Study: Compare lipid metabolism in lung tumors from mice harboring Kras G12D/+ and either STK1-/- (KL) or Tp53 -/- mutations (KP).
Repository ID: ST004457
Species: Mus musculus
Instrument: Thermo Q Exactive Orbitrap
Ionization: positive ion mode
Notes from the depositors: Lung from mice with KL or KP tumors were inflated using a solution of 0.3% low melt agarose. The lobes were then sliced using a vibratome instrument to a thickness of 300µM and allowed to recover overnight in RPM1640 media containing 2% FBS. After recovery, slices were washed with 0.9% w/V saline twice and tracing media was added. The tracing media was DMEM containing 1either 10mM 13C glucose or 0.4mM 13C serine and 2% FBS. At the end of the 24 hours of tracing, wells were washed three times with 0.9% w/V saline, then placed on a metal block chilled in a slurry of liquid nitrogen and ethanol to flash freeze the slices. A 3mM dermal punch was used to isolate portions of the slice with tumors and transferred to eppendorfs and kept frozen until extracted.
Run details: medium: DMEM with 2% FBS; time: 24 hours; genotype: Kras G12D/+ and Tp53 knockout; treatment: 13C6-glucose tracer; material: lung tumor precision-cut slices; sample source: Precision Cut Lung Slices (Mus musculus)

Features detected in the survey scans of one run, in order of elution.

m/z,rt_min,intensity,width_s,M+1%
871.689,13.92,3.6e6,9,49
659.501,13.92,6.4e5,7,48
631.622,13.92,5.0e5,12,-
643.527,13.93,4.6e6,6,41
758.605,13.93,3.1e6,8,50
646.537,13.93,2.5e6,6,38
621.546,13.93,9.8e5,9,38
810.638,13.95,7.4e5,6,53
579.535,13.96,5.5e6,6,39
561.524,13.96,4.3e6,6,41
942.695,13.96,8.9e5,8,62
656.594,13.96,5.2e5,9,66
616.602,13.97,4.2e6,7,47
670.610,13.97,3.9e6,6,41
652.641,13.97,1.4e6,5,32
945.705,13.97,6.9e5,6,-
707.677,13.98,4.9e5,7,58
634.613,13.99,5.3e6,7,45
601.486,13.99,5.3e5,38,-
776.652,14.00,1.9e6,8,50
684.650,14.00,7.9e5,6,49
800.654,14.00,7.8e5,10,51
688.587,14.01,3.2e6,7,48
876.645,14.01,1.2e6,6,75
691.597,14.01,1.2e6,7,40
693.542,14.01,5.0e5,7,48
845.715,14.02,9.1e5,5,-
714.602,14.02,6.9e5,7,-
798.682,14.02,6.4e5,12,61
809.738,14.02,5.0e5,5,-
717.613,14.02,5.0e5,7,-
834.678,14.02,5.4e6,6,60
826.739,14.02,4.4e6,12,-
834.766,14.02,3.6e6,13,-
836.773,14.02,2.9e6,11,-
893.733,14.02,2.1e6,10,60
846.718,14.02,1.5e6,6,41
692.654,14.02,1.4e6,6,58
615.579,14.02,1.2e6,7,-
814.753,14.02,1.1e6,6,-
852.682,14.02,9.2e5,10,56
856.752,14.02,7.1e5,5,44
760.622,14.02,6.4e5,7,52
671.561,14.02,6.0e5,6,-
853.714,14.02,5.0e5,7,65
611.539,14.02,4.8e5,7,-
852.738,14.02,4.7e5,6,-
850.730,14.02,4.7e5,8,-
632.633,14.03,5.2e6,5,43
804.721,14.03,4.4e6,5,45
634.640,14.03,1.6e6,5,28
667.597,14.03,1.6e6,6,-
799.703,14.03,1.3e6,5,-
632.561,14.03,1.0e6,6,-
816.758,14.03,9.1e5,4,59
810.741,14.03,7.9e5,5,60
636.647,14.03,7.4e5,6,54
854.744,14.03,6.0e5,5,56
654.658,14.03,5.9e5,5,45
848.812,14.03,5.3e5,13,-
629.550,14.04,4.5e6,6,50
650.645,14.04,3.1e6,5,59
838.783,14.04,1.9e6,5,-
808.734,14.04,1.1e6,5,-
856.674,14.04,8.1e5,7,-
1660.416,14.04,5.1e5,6,85
636.558,14.05,2.5e6,5,41
651.532,14.05,1.6e6,5,58
614.576,14.05,1.3e6,5,-
660.628,14.05,1.2e6,6,51
891.726,14.05,8.4e5,14,52
852.646,14.05,4.6e5,9,-
773.653,14.06,3.7e6,7,46
664.588,14.06,3.4e6,6,49
921.704,14.06,2.8e6,6,68
642.617,14.06,8.4e5,6,61
630.597,14.06,7.0e5,5,-
918.694,14.07,3.4e6,6,65
686.572,14.07,9.8e5,5,50
866.714,14.07,7.4e5,5,-
860.693,14.07,5.7e5,5,-
802.669,14.08,1.9e6,7,39
826.721,14.08,1.2e6,5,-
595.559,14.08,7.1e5,6,-
838.711,14.09,3.6e6,6,52
845.734,14.09,3.6e6,6,47
622.577,14.10,9.4e5,7,-
784.622,14.10,6.2e5,11,69
843.791,14.11,1.8e6,8,58
897.704,14.12,2.0e6,8,56
1235.040,14.12,4.8e5,4,-
825.734,14.13,5.4e6,14,-
835.765,14.13,4.7e6,8,-
894.693,14.13,2.2e6,10,53
841.783,14.13,1.6e6,6,65
847.805,14.13,1.1e6,7,-
835.174,14.13,6.1e5,7,-
849.813,14.13,6.0e5,5,-
838.631,14.13,4.8e5,8,-
853.654,14.14,2.4e6,8,53
